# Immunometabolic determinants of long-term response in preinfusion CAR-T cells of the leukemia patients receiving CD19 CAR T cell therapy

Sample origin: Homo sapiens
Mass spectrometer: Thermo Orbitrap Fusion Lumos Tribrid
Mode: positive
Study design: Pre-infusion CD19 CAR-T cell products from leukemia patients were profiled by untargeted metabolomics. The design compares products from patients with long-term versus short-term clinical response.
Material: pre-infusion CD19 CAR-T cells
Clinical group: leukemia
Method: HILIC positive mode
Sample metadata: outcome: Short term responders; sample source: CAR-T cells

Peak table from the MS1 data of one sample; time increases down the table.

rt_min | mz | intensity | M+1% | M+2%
2.65 | 202.2053 | 1.4e5 | - | -
2.65 | 272.0949 | 1.2e5 | - | -
2.65 | 294.2064 | 1.0e5 | - | -
2.65 | 347.1347 | 9.5e4 | - | -
2.65 | 117.0658 | 2.2e5 | - | -
2.65 | 297.2426 | 9.2e4 | - | -
2.66 | 101.0709 | 1.2e6 | - | -
2.66 | 110.0712 | 9.8e5 | - | -
2.66 | 151.0975 | 4.0e5 | - | -
2.66 | 126.1025 | 3.8e5 | - | -
2.66 | 153.1135 | 2.0e5 | - | -
2.66 | 176.0931 | 2.0e5 | - | -
2.66 | 192.1243 | 1.6e5 | - | -
2.66 | 217.1195 | 1.6e5 | - | -
2.66 | 231.1354 | 1.4e5 | - | -
2.66 | 134.0712 | 1.3e5 | - | -
2.66 | 182.0925 | 1.0e5 | - | -
2.66 | 181.1085 | 9.6e4 | - | -
2.67 | 122.0713 | 7.3e5 | - | -
2.67 | 112.0869 | 4.6e5 | - | -
2.67 | 302.1963 | 9.8e4 | - | -
2.67 | 188.1282 | 9.6e4 | - | -
2.67 | 173.0921 | 9.5e4 | - | -
2.68 | 140.0818 | 9.5e5 | - | -
2.68 | 137.0821 | 2.7e5 | - | -
2.68 | 96.0681 | 2.0e5 | - | -
2.68 | 188.0929 | 1.7e5 | - | -
2.68 | 84.0556 | 1.5e5 | - | -
2.68 | 150.1027 | 1.4e5 | - | -
2.68 | 229.1194 | 1.2e5 | - | -
2.68 | 103.0502 | 1.1e5 | - | -
2.69 | 281.2952 | 1.8e5 | - | -
2.70 | 211.9971 | 1.1e5 | - | -
2.71 | 365.1449 | 1.2e5 | - | -
2.71 | 183.0879 | 1.1e5 | - | -
2.72 | 172.1332 | 1.0e5 | - | -
2.73 | 88.0756 | 8.8e5 | - | -
2.73 | 115.0753 | 2.4e5 | - | -
2.73 | 388.2540 | 9.9e4 | - | -
2.74 | 132.1018 | 5.9e5 | - | -
2.74 | 139.0752 | 1.8e5 | - | -
2.74 | 380.2642 | 1.1e5 | - | -
2.74 | 251.1641 | 9.7e4 | - | -
2.76 | 163.0978 | 9.2e5 | - | -
2.76 | 358.2277 | 6.7e5 | 25 | -
2.76 | 161.0821 | 4.2e5 | - | -
2.76 | 96.0556 | 2.8e5 | - | -
2.76 | 167.0927 | 2.3e5 | - | -
2.76 | 200.0929 | 1.6e5 | - | -
2.76 | 148.0870 | 1.6e5 | - | -
2.76 | 263.0945 | 1.4e5 | - | -
2.76 | 189.1135 | 1.4e5 | - | -
2.76 | 186.2119 | 1.4e5 | - | -
2.76 | 135.0802 | 1.3e5 | - | -
2.76 | 202.2054 | 1.3e5 | - | -
2.76 | 152.0819 | 1.2e5 | - | -
2.76 | 79.0416 | 1.2e5 | - | -
2.76 | 280.1200 | 1.0e5 | - | -
2.77 | 247.0939 | 1.1e6 | - | -
2.77 | 113.1072 | 9.0e5 | - | -
2.77 | 123.0802 | 7.7e5 | - | -
2.77 | 141.0785 | 1.6e5 | - | -
2.77 | 113.0457 | 1.3e5 | - | -
2.77 | 168.1131 | 1.1e5 | - | -
2.77 | 251.1279 | 9.7e4 | - | -
2.77 | 121.0841 | 9.7e4 | - | -
2.77 | 297.1446 | 9.2e4 | - | -
2.78 | 178.2858 | 1.3e5 | - | -
2.78 | 283.1751 | 1.1e5 | - | -
2.79 | 179.0928 | 4.1e5 | - | -
2.79 | 257.1273 | 1.7e5 | - | -
2.81 | 113.1072 | 8.2e5 | - | -
2.82 | 135.0665 | 1.1e5 | - | -
2.83 | 211.0111 | 1.0e5 | - | -
2.85 | 137.0790 | 1.6e5 | - | -
2.85 | 335.2946 | 9.9e4 | - | -
2.86 | 113.1072 | 8.5e5 | 8 | -
2.86 | 228.1595 | 1.1e5 | - | -
2.86 | 167.9984 | 1.0e5 | - | -
2.88 | 163.0978 | 1.0e6 | - | -
2.88 | 110.0712 | 9.9e5 | - | -
2.88 | 122.0713 | 7.9e5 | - | -
2.88 | 138.1025 | 3.4e5 | - | -
2.88 | 96.0556 | 2.1e5 | - | -
2.88 | 134.0712 | 1.4e5 | - | -
2.88 | 120.0556 | 1.3e5 | - | -
2.88 | 152.0819 | 1.3e5 | - | -
2.88 | 108.0556 | 1.1e5 | - | -
2.88 | 100.0393 | 1.1e5 | - | -
2.88 | 184.1082 | 9.2e4 | - | -
2.89 | 211.9972 | 1.1e5 | - | -
2.90 | 400.3422 | 9.8e4 | - | -
2.91 | 112.0869 | 5.6e5 | - | -
2.91 | 126.1025 | 4.0e5 | - | -
2.91 | 165.1133 | 3.7e5 | - | -
2.91 | 176.0931 | 2.6e5 | - | -
2.91 | 190.1088 | 2.5e5 | - | -
2.91 | 153.1135 | 2.5e5 | - | -
2.91 | 178.1088 | 2.5e5 | - | -
2.91 | 178.1227 | 2.2e5 | - | -
